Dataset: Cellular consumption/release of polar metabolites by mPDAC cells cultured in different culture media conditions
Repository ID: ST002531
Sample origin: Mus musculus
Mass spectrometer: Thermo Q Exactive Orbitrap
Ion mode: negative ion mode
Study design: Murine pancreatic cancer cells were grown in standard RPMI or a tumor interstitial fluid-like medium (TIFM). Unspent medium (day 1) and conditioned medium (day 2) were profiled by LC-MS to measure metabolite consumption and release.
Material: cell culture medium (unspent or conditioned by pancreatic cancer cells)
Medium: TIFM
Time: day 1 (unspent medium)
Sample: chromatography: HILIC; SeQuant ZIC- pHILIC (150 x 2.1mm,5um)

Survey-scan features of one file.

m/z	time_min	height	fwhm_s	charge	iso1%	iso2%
115.952	1.97	1.0e5	12	-	-	-
173.091	1.97	1.0e5	23	-	-	-
138.027	1.97	9.4e4	17	-	-	-
111.491	1.97	8.5e4	20	-	-	-
283.220	1.99	2.6e5	9	-	-	-
255.278	1.99	2.6e5	13	-	-	-
684.554	1.99	2.5e5	19	-	-	-
742.617	1.99	2.3e5	13	-	-	-
655.468	1.99	2.1e5	15	-	-	-
586.758	1.99	1.8e5	15	-	-	-
149.317	1.99	1.6e5	16	-	-	-
245.159	1.99	1.6e5	17	-	-	-
86.409	1.99	1.6e5	17	-	-	-
184.705	1.99	1.5e5	17	-	-	-
115.961	1.99	1.5e5	13	-	-	-
109.795	1.99	1.5e5	17	-	-	-
71.795	1.99	1.2e5	9	-	-	-
113.226	1.99	1.2e5	9	-	-	-
159.546	1.99	1.2e5	16	-	-	-
74.223	1.99	1.2e5	15	-	-	-
125.903	1.99	1.1e5	12	-	-	-
320.557	1.99	9.9e4	13	-	-	-
376.318	2.01	2.6e5	15	-	-	-
865.184	2.01	2.3e5	13	-	-	-
301.241	2.01	1.8e5	16	-	-	-
469.734	2.01	1.7e5	15	-	-	-
168.752	2.01	1.6e5	17	-	-	-
541.274	2.01	1.6e5	12	-	-	-
76.971	2.01	1.6e5	34	-	-	-
250.850	2.01	1.5e5	19	-	-	-
523.382	2.01	1.5e5	22	-	-	-
255.189	2.01	1.4e5	9	-	-	-
237.872	2.01	1.4e5	19	-	-	-
287.175	2.01	1.4e5	19	-	-	-
256.741	2.01	1.3e5	14	-	-	-
74.215	2.01	1.3e5	19	-	-	-
321.177	2.03	2.4e5	16	-	-	-
255.280	2.03	1.6e5	13	-	-	-
89.025	2.03	1.4e5	17	-	-	-
469.740	2.03	1.3e5	9	-	-	-
94.774	2.03	1.2e5	20	-	-	-
255.201	2.04	2.3e5	5	-	-	-
255.213	2.04	2.2e5	22	-	-	-
255.286	2.04	1.7e5	10	-	-	-
269.214	2.04	1.5e5	7	-	-	-
255.272	2.06	2.4e5	8	-	-	-
297.246	2.06	2.0e5	17	-	-	-
327.193	2.06	1.2e5	6	-	-	-
283.310	2.06	1.0e5	7	-	-	-
313.167	2.08	2.1e5	13	-	-	-
357.286	2.08	1.6e5	6	-	-	-
499.359	2.08	1.6e5	18	-	-	-
411.497	2.08	1.1e5	9	-	-	-
98.829	2.08	1.1e5	10	-	-	-
74.173	2.08	8.6e4	8	-	-	-
115.996	2.08	8.1e4	9	-	-	-
159.488	2.10	2.6e5	20	-	-	-
229.056	2.10	2.2e5	6	-	-	-
271.289	2.10	2.2e5	19	-	-	-
199.172	2.10	2.1e5	13	-	-	-
291.199	2.10	1.4e5	6	-	-	-
377.204	2.10	1.1e5	10	-	-	-
430.201	2.10	9.4e4	9	-	-	-
90.031	2.10	8.0e4	9	-	-	-
115.987	2.10	7.8e4	8	-	-	-
299.029	2.12	2.0e5	10	-	-	-
169.100	2.12	1.6e5	52	-	-	-
582.346	2.14	1.4e5	19	-	-	-
776.635	2.14	1.0e5	12	-	-	-
865.159	2.14	8.8e4	13	-	-	-
455.196	2.14	8.5e4	9	-	-	-
115.954	2.14	7.6e4	13	-	-	-
499.296	2.16	1.1e5	20	-	-	-
544.352	2.16	1.1e5	12	-	-	-
159.546	2.16	8.8e4	13	-	-	-
117.020	2.16	6.6e4	71	-	-	-
166.983	2.16	5.9e4	12	-	-	-
791.562	2.18	7.8e4	11	-	-	-
421.303	2.18	7.0e4	13	-	-	-
389.240	2.18	6.4e4	13	-	-	-
383.301	2.20	6.1e4	9	-	-	-
85.214	2.20	4.1e4	11	-	-	-
74.844	2.20	3.9e4	11	-	-	-
217.054	2.22	1.9e5	8	-	-	-
423.944	2.22	1.2e5	12	-	-	-
166.042	2.22	9.3e4	8	-	-	-
859.702	2.22	6.1e4	11	-	-	-
91.031	2.22	5.8e4	13	-	-	-
91.041	2.22	5.7e4	51	-	-	-
350.365	2.22	4.9e4	13	-	-	-
556.331	2.24	2.0e5	22	1	33	-
220.064	2.24	1.2e5	7	-	-	-
201.025	2.24	7.1e4	7	-	-	-
256.743	2.24	4.6e4	11	-	-	-
93.035	2.24	3.4e4	6	-	-	-
188.094	2.26	7.7e4	18	-	-	-
105.986	2.26	3.6e4	14	-	-	-
171.141	2.28	2.3e5	14	-	-	-
255.201	2.28	9.9e4	6	-	-	-
221.157	2.28	6.9e4	6	-	-	-
604.401	2.28	4.3e4	6	-	-	-
144.137	2.28	4.2e4	12	-	-	-
115.004	2.28	4.1e4	11	-	-	-
115.922	2.28	2.9e4	13	-	-	-
479.289	2.30	7.4e4	15	-	-	-
403.023	2.30	6.6e4	11	-	-	-
184.063	2.30	4.1e4	44	-	-	-
173.120	2.30	4.0e4	7	-	-	-
529.235	2.30	2.2e4	13	-	-	-
148.954	2.32	2.3e5	11	-	-	-
511.225	2.32	1.1e5	20	-	-	-
708.597	2.32	3.4e4	11	-	-	-
540.258	2.32	3.0e4	13	-	-	-
270.254	2.32	2.9e4	11	-	-	-
857.686	2.34	4.6e4	6	-	-	-
115.603	2.34	3.2e4	8	-	-	-
449.314	2.34	3.0e4	9	-	-	-
115.962	2.34	2.3e4	14	-	-	-
123.990	2.36	7.0e4	38	-	-	-
133.993	2.36	4.8e4	54	-	-	-
797.737	2.36	3.7e4	11	-	-	-
487.277	2.36	3.6e4	11	-	-	-
139.977	2.36	3.2e4	13	-	-	-
452.261	2.36	3.2e4	11	-	-	-
751.635	2.36	3.1e4	11	-	-	-
226.009	2.36	2.6e4	9	-	-	-
158.589	2.36	2.5e4	12	-	-	-
132.869	2.36	2.3e4	30	-	-	-
225.009	2.38	1.7e5	13	-	-	-
242.178	2.38	7.6e4	8	-	-	-
238.110	2.38	4.7e4	18	-	-	-
255.197	2.38	4.7e4	7	-	-	-
427.266	2.38	4.5e4	11	-	-	-
211.099	2.38	4.3e4	20	-	-	-
749.604	2.38	3.9e4	11	-	-	-
85.013	2.38	3.6e4	9	-	-	-
167.059	2.38	3.3e4	11	-	-	-
881.678	2.38	2.9e4	13	-	-	-
448.310	2.40	1.2e5	13	-	-	-
539.256	2.40	7.9e4	20	-	-	-
138.989	2.40	4.5e4	15	-	-	-
164.979	2.40	4.4e4	8	-	-	-
159.086	2.42	1.5e5	9	-	-	-
319.029	2.42	1.3e5	8	1	24	-
662.395	2.42	4.5e4	12	-	-	-
334.989	2.42	3.9e4	7	-	-	-
156.068	2.42	3.7e4	19	-	-	-
475.272	2.42	2.4e4	12	-	-	-
523.382	2.43	2.9e4	19	-	-	-
117.057	2.43	2.8e4	17	-	-	-
109.795	2.43	2.0e4	31	-	-	-
129.093	2.45	1.5e5	7	-	-	-
107.051	2.45	2.7e4	7	-	-	-
301.124	2.47	3.4e4	10	-	-	-
333.114	2.47	2.9e4	11	-	-	-
113.000	2.47	2.7e4	43	-	-	-
104.005	2.47	2.6e4	7	-	-	-
565.255	2.47	2.6e4	12	-	-	-
93.010	2.47	2.4e4	16	-	-	-
117.037	2.47	1.9e4	18	-	-	-
190.147	2.49	8.2e4	8	-	-	-
285.128	2.49	6.6e4	7	-	-	-
154.089	2.49	5.3e4	19	-	-	-
167.022	2.49	4.3e4	7	-	-	-
171.104	2.49	3.7e4	17	-	-	-
335.101	2.49	3.7e4	6	-	-	-
185.029	2.49	3.1e4	5	-	-	-
401.312	2.49	2.5e4	7	-	-	-
213.079	2.49	2.1e4	19	-	-	-
207.014	2.51	2.4e5	8	-	-	-
115.077	2.51	1.4e5	6	-	-	-
263.079	2.51	5.9e4	8	-	-	-
149.062	2.51	5.3e4	6	-	-	-
192.947	2.51	5.2e4	7	-	-	-
142.052	2.51	5.1e4	7	-	-	-
172.072	2.51	3.5e4	11	-	-	-
144.963	2.51	3.4e4	6	-	-	-
372.160	2.51	3.4e4	6	-	-	-
215.094	2.51	3.2e4	10	-	-	-
135.077	2.51	2.4e4	7	-	-	-
115.005	2.53	3.3e4	25	-	-	-
201.115	2.55	3.7e4	31	-	-	-
226.020	2.55	3.3e4	13	-	-	-
423.941	2.55	2.6e4	12	-	-	-
103.041	2.55	2.3e4	16	-	-	-
145.050	2.59	4.6e4	11	-	-	-
112.987	2.59	3.9e4	16	-	-	-
159.031	2.59	2.8e4	10	-	-	-
94.994	2.59	2.2e4	13	-	-	-
160.951	2.59	2.1e4	13	-	-	-
117.930	2.61	1.2e5	60	-	-	-
114.935	2.61	4.9e4	47	-	-	-
142.918	2.61	3.7e4	26	-	-	-
147.031	2.61	2.0e4	39	-	-	-
233.069	2.63	2.2e5	13	1	13	-
118.928	2.63	3.6e4	29	-	-	-
227.131	2.63	3.0e4	16	-	-	-
239.999	2.63	3.0e4	12	-	-	-
162.961	2.63	2.5e4	16	-	-	-
76.971	2.65	1.1e5	22	-	-	-
105.990	2.65	9.5e4	8	-	-	-
86.000	2.65	8.6e4	7	-	-	-
102.057	2.65	5.1e4	54	-	-	-
135.046	2.65	4.4e4	16	-	-	-
199.009	2.65	4.3e4	16	-	-	-
184.970	2.65	3.8e4	45	-	-	-
637.955	2.65	2.4e4	20	-	-	-
161.047	2.67	1.1e5	18	-	-	-
213.966	2.67	6.1e4	14	-	-	-
188.418	2.67	2.2e4	8	-	-	-
81.046	2.67	2.0e4	37	-	-	-
407.035	2.69	1.6e5	16	1	18	-
210.933	2.69	4.9e4	40	-	-	-
203.004	2.69	4.6e4	12	-	-	-
137.025	2.69	2.5e4	36	-	-	-
242.009	2.71	4.7e4	13	-	-	-
159.489	2.71	3.3e4	25	-	-	-
214.990	2.71	3.0e4	10	-	-	-
146.989	2.71	2.3e4	12	-	-	-
170.084	2.71	2.3e4	49	-	-	-
179.013	2.73	1.5e5	13	-	-	-
208.936	2.73	1.2e5	37	-	-	-
118.905	2.73	3.9e4	18	-	-	-
140.920	2.73	2.9e4	34	-	-	-
398.876	2.73	2.1e4	40	-	-	-
162.895	2.73	2.1e4	11	-	-	-
171.014	2.75	7.9e4	13	-	-	-
116.908	2.75	4.5e4	16	-	-	-
164.048	2.75	4.3e4	14	-	-	-
94.978	2.75	3.3e4	6	-	-	-
192.068	2.75	2.3e4	12	-	-	-
189.078	2.75	2.1e4	29	-	-	-
192.913	2.77	1.1e5	52	-	-	-
187.063	2.77	2.1e4	18	-	-	-
313.934	2.77	2.1e4	29	-	-	-
206.952	2.77	1.9e4	53	-	-	-
91.023	2.80	1.7e5	16	-	-	-
173.959	2.80	8.6e4	41	1	17	-
235.955	2.84	1.1e5	34	-	-	-
335.905	2.84	2.6e4	34	-	-	-
337.901	2.86	2.3e4	41	-	-	-
134.974	2.86	2.1e4	40	-	-	-
154.949	2.88	6.0e4	43	-	-	-
414.879	2.88	2.8e4	27	-	-	-
194.898	2.88	1.9e4	24	-	-	-
307.122	2.90	2.7e4	15	-	-	-
174.956	2.92	6.0e4	41	-	-	-
139.065	2.94	6.9e4	15	-	-	-
104.004	2.94	2.1e4	11	-	-	-
76.971	2.96	1.2e5	42	-	-	-
196.905	2.96	9.3e4	46	-	-	-
350.864	2.96	6.5e4	30	1	28	21
254.884	2.96	4.7e4	39	-	-	-
310.905	2.96	3.0e4	22	-	-	-
423.945	2.96	2.4e4	8	-	-	-
232.927	2.98	8.3e4	34	-	-	-
178.052	2.98	3.6e4	16	-	-	-
553.714	2.98	2.0e4	7	-	-	-
75.009	3.00	9.3e4	6	-	-	-
252.886	3.04	4.8e4	25	-	-	-
162.962	3.04	3.1e4	23	-	-	-
166.959	3.06	6.0e4	52	-	-	-
125.037	3.06	2.9e4	19	-	-	-
137.992	3.06	2.6e4	18	-	-	-
104.004	3.08	2.9e4	5	-	-	-
194.057	3.10	3.0e4	7	-	-	-
91.031	3.12	3.9e4	45	-	-	-
94.985	3.12	3.6e4	18	-	-	-
197.105	3.16	1.2e5	13	-	-	-
159.486	3.16	3.8e4	45	-	-	-
865.175	3.16	2.1e4	23	-	-	-
104.004	3.16	2.1e4	5	-	-	-
662.390	3.20	1.9e4	30	-	-	-
94.978	3.22	3.7e4	50	-	-	-
188.988	3.24	7.4e4	19	-	-	-
499.153	3.24	2.1e4	39	-	-	-
423.935	3.26	4.0e4	15	-	-	-
98.950	3.26	3.9e4	13	-	-	-
277.966	3.26	2.3e4	40	-	-	-
115.921	3.30	3.1e4	8	-	-	-
637.948	3.30	2.3e4	10	-	-	-
239.062	3.32	2.5e4	29	-	-	-
248.082	3.32	2.2e4	29	-	-	-
75.015	3.34	3.7e4	24	-	-	-
149.996	3.34	3.6e4	102	-	-	-
165.042	3.36	2.7e4	29	-	-	-
75.018	3.38	3.1e4	7	-	-	-
133.925	3.38	2.5e4	34	-	-	-
93.010	3.38	2.0e4	11	-	-	-
132.924	3.40	2.2e5	77	-	-	-
163.114	3.40	1.4e5	39	-	-	-
143.109	3.40	1.0e5	23	-	-	-
90.010	3.40	4.3e4	8	-	-	-
115.004	3.40	2.8e4	23	-	-	-
166.995	3.42	3.0e4	17	-	-	-
108.997	3.44	2.3e5	22	-	-	-
115.077	3.44	1.0e5	7	-	-	-
154.089	3.44	9.8e4	14	-	-	-
221.157	3.44	2.6e4	22	-	-	-
149.062	3.44	2.4e4	11	-	-	-
104.004	3.44	1.9e4	12	-	-	-
127.062	3.46	8.5e4	17	-	-	-
336.330	3.46	3.3e4	18	-	-	-
285.129	3.46	3.3e4	8	-	-	-
423.974	3.46	3.2e4	6	-	-	-
109.997	3.46	2.0e4	21	-	-	-
152.073	3.46	2.0e4	6	-	-	-
163.989	3.46	1.9e4	51	-	-	-
75.015	3.48	5.9e4	16	-	-	-
131.072	3.48	4.1e4	6	-	-	-
637.927	3.48	3.0e4	19	-	-	-
116.935	3.48	2.3e4	11	-	-	-
135.046	3.50	1.8e5	6	-	-	-
164.048	3.50	1.4e5	5	-	-	-
161.047	3.50	1.3e5	7	-	-	-
307.122	3.50	1.1e5	7	-	-	-
101.062	3.50	7.6e4	6	-	-	-
133.088	3.50	5.6e4	6	-	-	-
192.068	3.50	5.3e4	7	-	-	-
171.068	3.50	4.5e4	7	-	-	-
143.073	3.50	4.4e4	10	-	-	-
141.925	3.50	4.1e4	20	-	-	-
372.160	3.50	3.7e4	8	-	-	-
332.995	3.50	3.6e4	5	-	-	-
178.967	3.50	3.0e4	7	-	-	-
126.059	3.50	2.9e4	5	-	-	-
215.116	3.50	2.6e4	6	-	-	-
187.063	3.50	2.2e4	8	-	-	-
405.162	3.50	2.2e4	5	-	-	-
89.028	3.50	2.0e4	6	-	-	-
147.068	3.50	2.0e4	7	-	-	-
277.095	3.50	2.0e4	7	-	-	-
407.035	3.52	1.3e5	7	-	-	-
475.161	3.52	8.6e4	5	-	-	-
158.084	3.52	5.6e4	7	-	-	-
122.039	3.52	3.5e4	11	-	-	-
165.051	3.52	3.0e4	6	-	-	-
323.010	3.52	3.0e4	10	-	-	-
637.938	3.52	3.0e4	11	-	-	-
321.012	3.52	2.9e4	7	-	-	-
149.002	3.52	2.9e4	7	-	-	-
129.078	3.52	2.7e4	5	-	-	-
157.052	3.52	2.7e4	7	-	-	-
123.057	3.52	2.6e4	5	-	-	-
137.968	3.52	2.4e4	18	-	-	-
159.545	3.52	2.0e4	49	-	-	-
209.047	3.52	1.9e4	6	-	-	-
162.904	3.54	1.0e5	7	-	-	-
164.901	3.54	6.4e4	7	-	-	-
304.081	3.54	5.4e4	8	-	-	-
75.003	3.54	4.3e4	12	-	-	-
159.487	3.54	3.9e4	20	-	-	-
180.071	3.54	3.5e4	20	-	-	-
285.075	3.54	3.0e4	7	-	-	-
190.056	3.54	2.8e4	8	-	-	-
103.041	3.54	2.6e4	10	-	-	-
346.092	3.54	2.4e4	6	-	-	-
523.382	3.54	2.2e4	17	-	-	-
93.010	3.54	2.1e4	53	-	-	-
194.078	3.56	3.9e4	10	-	-	-
142.959	3.56	3.5e4	7	-	-	-
144.047	3.56	3.0e4	10	-	-	-
277.062	3.56	2.7e4	7	-	-	-
85.005	3.56	2.4e4	28	-	-	-
188.037	3.58	1.0e5	10	-	-	-
150.067	3.58	4.3e4	11	-	-	-
423.932	3.58	2.9e4	6	-	-	-
334.961	3.58	2.4e4	7	-	-	-
103.016	3.58	2.1e4	36	-	-	-
263.106	3.58	2.1e4	8	-	-	-
75.016	3.60	5.0e4	7	-	-	-
132.930	3.60	3.4e4	13	-	-	-
293.109	3.60	3.4e4	13	-	-	-
159.490	3.60	3.0e4	4	-	-	-
637.951	3.60	2.5e4	11	-	-	-
145.985	3.60	2.1e4	29	-	-	-
268.052	3.62	7.0e4	10	-	-	-
116.935	3.62	5.5e4	11	-	-	-
263.079	3.62	3.2e4	14	-	-	-
193.054	3.62	2.0e4	7	-	-	-
143.917	3.64	2.1e5	25	-	-	-
196.868	3.64	1.3e5	13	-	-	-
212.837	3.64	9.8e4	11	-	-	-
127.898	3.64	8.8e4	22	-	-	-
214.835	3.64	8.7e4	13	-	-	-
203.836	3.64	6.5e4	11	-	-	-
130.932	3.64	6.1e4	23	-	-	-
175.063	3.64	3.5e4	8	-	-	-
104.005	3.64	2.6e4	11	-	-	-
368.024	3.64	2.4e4	8	-	-	-
107.935	3.66	1.5e5	17	-	-	-
114.937	3.66	1.2e5	14	-	-	-
205.834	3.66	7.3e4	12	-	-	-
117.057	3.66	6.4e4	27	-	-	-
169.851	3.66	5.1e4	19	-	-	-
189.042	3.66	3.8e4	10	-	-	-
167.853	3.66	3.5e4	18	-	-	-
198.867	3.66	3.4e4	10	-	-	-
207.832	3.66	3.3e4	7	-	-	-
144.917	3.66	2.8e4	19	-	-	-
